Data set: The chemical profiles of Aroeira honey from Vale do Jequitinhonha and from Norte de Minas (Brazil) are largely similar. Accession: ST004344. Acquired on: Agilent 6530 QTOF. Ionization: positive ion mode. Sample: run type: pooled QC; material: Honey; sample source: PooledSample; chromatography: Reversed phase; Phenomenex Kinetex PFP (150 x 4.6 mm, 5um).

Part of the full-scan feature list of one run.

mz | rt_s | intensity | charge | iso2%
191.540 | 144 | 3.7e3 | - | -
414.162 | 144 | 3.4e3 | - | -
259.040 | 144 | 3.3e3 | - | -
216.980 | 144 | 3.2e3 | - | -
285.007 | 144 | 2.2e3 | - | -
449.005 | 144 | 2.2e3 | - | -
396.152 | 144 | 2.0e3 | - | -
462.170 | 144 | 2.0e3 | - | -
152.024 | 144 | 2.0e3 | - | -
171.024 | 144 | 1.8e3 | - | -
112.040 | 144 | 1.5e3 | - | -
272.116 | 144 | 1.5e3 | - | -
426.161 | 144 | 1.4e3 | - | -
172.974 | 144 | 1.4e3 | - | -
211.018 | 144 | 1.2e3 | - | -
479.047 | 144 | 1.2e3 | - | -
345.032 | 144 | 1.1e3 | - | -
547.145 | 144 | 4.3e3 | - | -
397.073 | 144 | 4.1e3 | - | -
321.049 | 144 | 3.8e3 | - | -
220.082 | 144 | 3.2e3 | - | -
567.104 | 144 | 3.1e3 | - | -
261.029 | 144 | 2.5e3 | - | -
495.022 | 144 | 1.8e3 | - | -
112.999 | 144 | 1.7e3 | - | -
172.062 | 144 | 1.7e3 | - | -
118.051 | 144 | 1.4e3 | - | -
198.967 | 144 | 1.4e3 | - | -
350.143 | 144 | 1.1e3 | - | -
184.059 | 144 | 1.1e3 | - | -
452.127 | 145 | 4.8e3 | - | -
321.051 | 145 | 4.6e3 | - | -
187.078 | 145 | 4.6e3 | - | -
704.212 | 145 | 4.3e3 | - | -
729.157 | 145 | 4.2e3 | - | -
542.156 | 145 | 3.9e3 | - | -
295.116 | 145 | 3.8e3 | - | -
776.235 | 145 | 3.6e3 | - | -
363.601 | 145 | 2.9e3 | - | -
337.021 | 145 | 2.7e3 | - | -
268.103 | 145 | 2.5e3 | - | -
172.058 | 145 | 2.3e3 | - | -
622.171 | 145 | 1.9e3 | - | -
704.716 | 145 | 1.8e3 | - | -
126.022 | 145 | 1.7e3 | - | -
821.162 | 145 | 1.6e3 | - | -
606.188 | 145 | 1.5e3 | - | -
436.138 | 145 | 1.3e3 | - | -
148.061 | 145 | 1.1e3 | - | -
524.651 | 145 | 4.1e3 | - | -
270.065 | 145 | 4.0e3 | - | -
695.206 | 145 | 3.1e3 | 2 | -
140.986 | 145 | 1.8e3 | - | -
549.092 | 145 | 1.6e3 | - | -
711.145 | 145 | 1.4e3 | - | -
161.029 | 146 | 4.0e3 | - | -
182.996 | 146 | 3.4e3 | - | -
183.045 | 146 | 1.7e3 | - | -
294.119 | 147 | 3.7e3 | - | -
221.034 | 147 | 1.8e3 | - | -
112.076 | 147 | 1.7e3 | - | -
176.092 | 147 | 4.7e3 | - | -
263.061 | 147 | 3.9e3 | - | -
155.027 | 147 | 3.6e3 | - | -
182.998 | 147 | 3.3e3 | - | -
255.097 | 147 | 3.0e3 | - | -
198.970 | 147 | 1.8e3 | - | -
101.008 | 147 | 1.4e3 | - | -
173.027 | 147 | 1.2e3 | - | -
282.075 | 148 | 3.5e3 | - | -
274.108 | 148 | 3.4e3 | - | -
256.083 | 148 | 2.9e3 | - | -
208.062 | 148 | 2.3e3 | - | -
425.114 | 148 | 2.0e3 | - | -
102.091 | 148 | 1.8e3 | - | -
345.057 | 148 | 1.7e3 | - | -
238.072 | 148 | 1.5e3 | - | -
596.673 | 148 | 1.5e3 | - | -
148.056 | 148 | 1.3e3 | - | -
111.008 | 148 | 1.3e3 | - | -
525.663 | 148 | 1.1e3 | - | -
489.100 | 149 | 4.4e3 | 1 | -
101.023 | 149 | 3.8e3 | - | -
515.144 | 149 | 3.7e3 | 2 | -
180.087 | 149 | 3.5e3 | - | -
137.020 | 149 | 3.1e3 | - | -
311.075 | 149 | 3.0e3 | - | -
129.053 | 149 | 2.7e3 | - | -
307.011 | 149 | 2.1e3 | - | -
361.087 | 149 | 2.0e3 | - | -
152.986 | 149 | 1.9e3 | - | -
434.621 | 149 | 1.9e3 | - | -
175.040 | 149 | 1.8e3 | - | -
213.082 | 149 | 1.7e3 | - | -
110.012 | 149 | 1.6e3 | - | -
630.224 | 149 | 1.6e3 | - | -
677.194 | 149 | 1.6e3 | - | -
105.071 | 149 | 1.3e3 | - | -
686.703 | 149 | 1.3e3 | - | -
179.033 | 149 | 1.3e3 | - | -
243.017 | 149 | 1.1e3 | - | -
282.118 | 149 | 4.8e3 | - | -
189.054 | 149 | 4.6e3 | - | -
125.024 | 149 | 4.5e3 | - | -
119.050 | 149 | 4.1e3 | - | -
179.071 | 149 | 2.8e3 | - | -
113.024 | 149 | 2.8e3 | - | -
121.061 | 149 | 2.5e3 | - | -
146.023 | 149 | 2.4e3 | - | -
345.101 | 149 | 1.8e3 | - | -
344.086 | 149 | 1.8e3 | - | -
196.064 | 149 | 1.6e3 | - | -
175.038 | 149 | 1.6e3 | - | -
370.587 | 149 | 1.5e3 | - | -
157.050 | 149 | 1.4e3 | - | -
113.071 | 149 | 1.4e3 | - | -
379.033 | 149 | 1.4e3 | - | -
261.100 | 149 | 1.3e3 | - | -
516.157 | 149 | 1.2e3 | - | -
103.055 | 149 | 1.2e3 | - | -
442.103 | 149 | 1.1e3 | - | -
205.052 | 150 | 4.3e3 | - | -
153.054 | 150 | 4.2e3 | - | -
161.062 | 150 | 4.1e3 | - | -
195.066 | 150 | 4.0e3 | - | -
121.065 | 150 | 2.7e3 | - | -
137.024 | 150 | 2.6e3 | - | -
141.055 | 150 | 2.3e3 | - | -
351.109 | 150 | 2.3e3 | - | -
167.031 | 150 | 2.1e3 | - | -
333.092 | 150 | 2.0e3 | - | -
469.168 | 150 | 2.0e3 | - | -
213.079 | 150 | 1.9e3 | - | -
187.059 | 150 | 1.9e3 | - | -
891.298 | 150 | 1.7e3 | - | -
226.078 | 150 | 1.7e3 | - | -
173.044 | 150 | 1.7e3 | - | -
919.292 | 150 | 1.6e3 | 1 | -
811.271 | 150 | 1.5e3 | - | -
455.114 | 150 | 1.3e3 | - | -
973.323 | 150 | 1.3e3 | - | -
729.245 | 150 | 4.2e3 | 1 | -
403.125 | 150 | 4.1e3 | 1 | -
559.167 | 150 | 3.8e3 | 1 | -
117.055 | 150 | 3.3e3 | - | -
364.084 | 150 | 3.2e3 | - | -
121.029 | 150 | 3.1e3 | - | -
649.220 | 150 | 3.0e3 | - | -
243.086 | 150 | 2.8e3 | - | -
133.063 | 150 | 2.8e3 | - | -
613.197 | 150 | 2.5e3 | - | -
565.176 | 150 | 2.4e3 | - | -
405.139 | 150 | 2.3e3 | - | -
183.065 | 150 | 2.3e3 | - | -
703.208 | 150 | 2.1e3 | - | -
217.050 | 150 | 1.9e3 | - | -
1063.337 | 150 | 1.8e3 | - | -
162.073 | 150 | 1.7e3 | - | -
143.035 | 150 | 1.6e3 | - | -
173.042 | 150 | 1.6e3 | - | -
337.108 | 150 | 1.5e3 | - | -
197.044 | 150 | 1.3e3 | - | -
685.193 | 150 | 1.2e3 | - | -
245.113 | 150 | 1.1e3 | - | -
179.036 | 150 | 1.1e3 | - | -
403.123 | 151 | 4.8e3 | 1 | -
369.117 | 151 | 3.3e3 | - | -
901.283 | 151 | 3.3e3 | 1 | -
255.095 | 151 | 2.6e3 | - | -
125.061 | 151 | 2.5e3 | - | -
721.222 | 151 | 1.4e3 | - | -
151.073 | 151 | 1.2e3 | - | -
132.102 | 151 | 1.1e3 | - | -
276.108 | 151 | 4.5e3 | - | -
186.076 | 151 | 2.7e3 | - | -
421.135 | 151 | 2.6e3 | - | -
103.040 | 151 | 1.7e3 | - | -
296.133 | 152 | 2.7e3 | - | -
653.190 | 152 | 2.3e3 | 1 | -
471.183 | 152 | 4.5e3 | - | -
138.057 | 152 | 1.8e3 | - | -
797.233 | 152 | 1.8e3 | - | -
426.160 | 152 | 1.8e3 | - | -
100.077 | 152 | 1.7e3 | - | -
1481.472 | 152 | 1.5e3 | 1 | -
230.103 | 152 | 1.2e3 | - | -
666.245 | 153 | 3.7e3 | 1 | -
1157.359 | 153 | 3.0e3 | 1 | 45
1319.410 | 153 | 2.1e3 | 1 | 52
158.118 | 153 | 2.0e3 | - | -
849.234 | 153 | 1.9e3 | - | -
144.103 | 153 | 1.4e3 | - | -
144.066 | 153 | 3.7e3 | - | -
338.156 | 153 | 1.4e3 | - | -
243.089 | 153 | 1.4e3 | - | -
361.159 | 154 | 2.1e3 | - | -
1010.305 | 154 | 1.8e3 | 2 | -
280.139 | 154 | 1.6e3 | - | -
216.124 | 154 | 1.4e3 | - | -
1177.352 | 154 | 1.4e3 | - | -
286.094 | 154 | 1.4e3 | - | -
412.183 | 154 | 1.3e3 | - | -
396.183 | 154 | 1.2e3 | - | -
374.167 | 154 | 4.5e3 | - | -
259.089 | 154 | 3.0e3 | - | -
354.611 | 154 | 3.0e3 | - | -
767.228 | 154 | 2.8e3 | 2 | -
229.073 | 154 | 2.8e3 | - | -
349.126 | 154 | 2.5e3 | - | -
848.254 | 154 | 2.4e3 | 2 | -
210.076 | 154 | 2.3e3 | - | -
1100.337 | 154 | 2.3e3 | - | -
622.170 | 154 | 2.2e3 | - | -
228.086 | 154 | 2.0e3 | - | -
169.008 | 154 | 1.9e3 | - | -
946.775 | 154 | 1.9e3 | 2 | -
242.102 | 154 | 1.8e3 | - | -
613.161 | 154 | 1.7e3 | - | -
320.142 | 154 | 1.6e3 | - | -
180.066 | 154 | 1.6e3 | - | -
289.055 | 154 | 1.6e3 | - | -
125.069 | 154 | 1.4e3 | - | -
867.242 | 154 | 1.4e3 | - | -
1172.359 | 154 | 1.3e3 | 2 | -
444.170 | 154 | 1.3e3 | - | -
937.266 | 154 | 1.2e3 | - | -
387.038 | 154 | 1.1e3 | - | -
1253.382 | 154 | 1.1e3 | 2 | -
486.182 | 155 | 4.9e3 | - | -
185.042 | 155 | 4.1e3 | - | -
200.045 | 155 | 4.0e3 | - | -
397.043 | 155 | 3.7e3 | - | -
522.204 | 155 | 3.2e3 | - | -
686.203 | 155 | 3.2e3 | 2 | -
259.040 | 155 | 3.1e3 | - | -
166.055 | 155 | 2.4e3 | - | -
1015.305 | 155 | 1.9e3 | - | -
301.142 | 155 | 1.6e3 | - | -
312.233 | 155 | 1.6e3 | - | -
577.110 | 155 | 1.5e3 | - | -
1091.331 | 155 | 1.4e3 | 2 | -
548.145 | 155 | 1.3e3 | - | -
369.081 | 155 | 1.3e3 | - | -
1343.417 | 155 | 1.3e3 | - | -
322.112 | 155 | 1.2e3 | - | -
938.286 | 155 | 4.6e3 | 2 | -
232.126 | 155 | 4.0e3 | - | -
157.008 | 155 | 3.4e3 | - | -
259.111 | 155 | 3.0e3 | - | -
416.167 | 155 | 2.8e3 | - | -
129.067 | 155 | 2.8e3 | - | -
435.636 | 155 | 2.7e3 | 2 | -
355.107 | 155 | 2.5e3 | - | -
420.163 | 155 | 2.4e3 | - | -
739.161 | 155 | 2.3e3 | - | -
687.717 | 155 | 2.2e3 | 2 | -
331.060 | 155 | 2.1e3 | - | -
126.055 | 155 | 2.0e3 | - | -
497.147 | 155 | 1.6e3 | - | -
1181.361 | 155 | 1.5e3 | 2 | -
277.051 | 155 | 1.4e3 | - | -
1027.296 | 155 | 1.3e3 | 2 | -
198.969 | 155 | 1.3e3 | - | -
1262.394 | 155 | 1.3e3 | 2 | -
301.138 | 155 | 1.3e3 | - | -
316.114 | 155 | 1.2e3 | - | -
351.066 | 155 | 1.2e3 | - | -
606.693 | 155 | 1.2e3 | - | -
326.127 | 155 | 1.1e3 | - | -
703.194 | 156 | 4.5e3 | 2 | -
114.092 | 156 | 4.2e3 | - | -
1019.311 | 156 | 3.1e3 | 2 | -
929.280 | 156 | 2.1e3 | 2 | -
694.192 | 156 | 1.4e3 | - | -
202.107 | 156 | 1.1e3 | - | -
946.274 | 156 | 2.2e3 | - | -
1175.369 | 156 | 1.9e3 | - | -
280.102 | 156 | 1.8e3 | - | -
1352.420 | 156 | 1.1e3 | - | -
710.201 | 157 | 2.6e3 | - | -
235.166 | 157 | 2.5e3 | - | -
1021.832 | 157 | 2.3e3 | - | -
1100.841 | 157 | 2.0e3 | 2 | -
1271.391 | 157 | 1.7e3 | 2 | -
1198.356 | 157 | 1.3e3 | - | -
1022.329 | 157 | 1.2e3 | - | -
778.735 | 157 | 1.1e3 | - | -
602.230 | 158 | 2.1e3 | - | -
184.068 | 158 | 2.1e3 | - | -
708.226 | 158 | 1.9e3 | - | -
649.176 | 158 | 1.4e3 | - | -
1176.370 | 158 | 1.3e3 | - | -
1355.431 | 158 | 1.3e3 | 1 | -
1337.419 | 158 | 1.1e3 | 1 | -
1288.388 | 158 | 2.7e3 | 2 | -
729.157 | 158 | 2.3e3 | - | -
370.156 | 158 | 1.9e3 | - | -
1272.405 | 158 | 1.9e3 | 2 | -
711.145 | 158 | 1.7e3 | - | -
783.224 | 158 | 1.3e3 | - | -
156.076 | 159 | 1.9e3 | - | -
110.070 | 159 | 4.1e3 | - | -
140.069 | 159 | 3.6e3 | - | -
644.238 | 159 | 2.8e3 | - | -
785.723 | 159 | 2.3e3 | - | -
1361.426 | 159 | 2.0e3 | 2 | -
711.197 | 159 | 1.6e3 | - | -
531.148 | 159 | 1.5e3 | - | -
1198.857 | 159 | 1.3e3 | - | -
270.097 | 159 | 1.3e3 | - | -
1353.432 | 159 | 1.3e3 | - | -
1369.918 | 159 | 1.2e3 | - | -
865.247 | 160 | 4.4e3 | 2 | -
1117.332 | 160 | 3.4e3 | 2 | -
1063.262 | 160 | 2.8e3 | 1 | -
482.185 | 160 | 2.6e3 | - | -
871.251 | 160 | 2.4e3 | - | -
1101.855 | 160 | 2.2e3 | 2 | -
308.137 | 160 | 1.7e3 | - | -
165.055 | 160 | 1.4e3 | - | -
947.274 | 160 | 1.2e3 | - | -
516.161 | 160 | 4.7e3 | 2 | -
1190.369 | 160 | 3.4e3 | 2 | -
849.268 | 160 | 3.1e3 | 2 | -
549.094 | 160 | 3.1e3 | - | -
532.638 | 160 | 2.7e3 | 2 | -
337.110 | 160 | 2.6e3 | - | -
687.216 | 160 | 2.4e3 | - | -
300.116 | 160 | 2.3e3 | - | -
439.053 | 160 | 2.1e3 | - | -
511.128 | 160 | 2.0e3 | - | -
525.656 | 160 | 1.9e3 | - | -
282.107 | 160 | 1.7e3 | - | -
124.040 | 160 | 1.5e3 | - | -
1442.957 | 160 | 1.2e3 | - | -
248.113 | 161 | 4.6e3 | - | -
613.164 | 161 | 3.8e3 | 2 | -
288.110 | 161 | 3.6e3 | - | -
280.094 | 161 | 3.4e3 | - | -
286.093 | 161 | 3.1e3 | - | -
111.050 | 161 | 3.0e3 | - | -
597.187 | 161 | 2.5e3 | - | -
324.129 | 161 | 2.5e3 | - | -
124.076 | 161 | 2.5e3 | - | -
356.146 | 161 | 2.4e3 | - | -
382.145 | 161 | 2.1e3 | - | -
368.113 | 161 | 2.1e3 | - | -
199.019 | 161 | 1.8e3 | - | -
218.101 | 161 | 1.8e3 | - | -
513.118 | 161 | 1.7e3 | - | -
266.123 | 161 | 1.5e3 | - | -
423.082 | 161 | 1.4e3 | - | -
696.709 | 161 | 1.2e3 | - | -
170.081 | 161 | 1.1e3 | - | -
234.136 | 161 | 4.7e3 | - | -
396.185 | 161 | 3.7e3 | - | -
508.164 | 161 | 3.1e3 | - | -
188.092 | 161 | 2.6e3 | - | -
114.056 | 161 | 2.5e3 | - | -
217.125 | 161 | 2.4e3 | - | -
522.212 | 161 | 2.3e3 | - | -
287.125 | 161 | 2.1e3 | - | -
316.115 | 161 | 2.0e3 | - | -
354.607 | 161 | 1.9e3 | 2 | -
453.113 | 161 | 1.7e3 | - | -
540.227 | 161 | 1.6e3 | - | -
694.188 | 161 | 1.6e3 | - | -
187.072 | 161 | 1.5e3 | - | -
901.211 | 161 | 1.5e3 | - | -
117.054 | 161 | 1.5e3 | - | -
407.105 | 161 | 1.4e3 | - | -
351.125 | 161 | 1.4e3 | - | -
130.051 | 161 | 1.3e3 | - | -
127.071 | 161 | 1.2e3 | - | -
615.173 | 161 | 1.1e3 | - | -
614.181 | 162 | 4.7e3 | 2 | -
205.082 | 162 | 3.3e3 | - | -
112.076 | 162 | 3.0e3 | - | -
394.170 | 162 | 2.9e3 | - | -
169.065 | 162 | 2.5e3 | - | -
337.022 | 162 | 2.4e3 | - | -
306.155 | 162 | 2.3e3 | - | -
286.128 | 162 | 2.3e3 | - | -
143.082 | 162 | 2.1e3 | - | -
271.041 | 162 | 2.1e3 | - | -
246.132 | 162 | 1.7e3 | - | -
721.150 | 162 | 1.7e3 | - | -
1047.294 | 162 | 1.6e3 | - | -
200.126 | 162 | 1.5e3 | - | -
531.083 | 162 | 1.4e3 | - | -
255.072 | 162 | 1.3e3 | - | -
257.061 | 162 | 1.3e3 | - | -
182.964 | 162 | 1.2e3 | - | -
298.104 | 162 | 1.1e3 | - | -
146.118 | 162 | 4.7e3 | - | -
579.099 | 162 | 3.6e3 | - | -
261.030 | 162 | 3.1e3 | - | -
274.129 | 162 | 2.4e3 | - | -
641.099 | 162 | 2.4e3 | - | -
370.083 | 162 | 2.2e3 | - | -
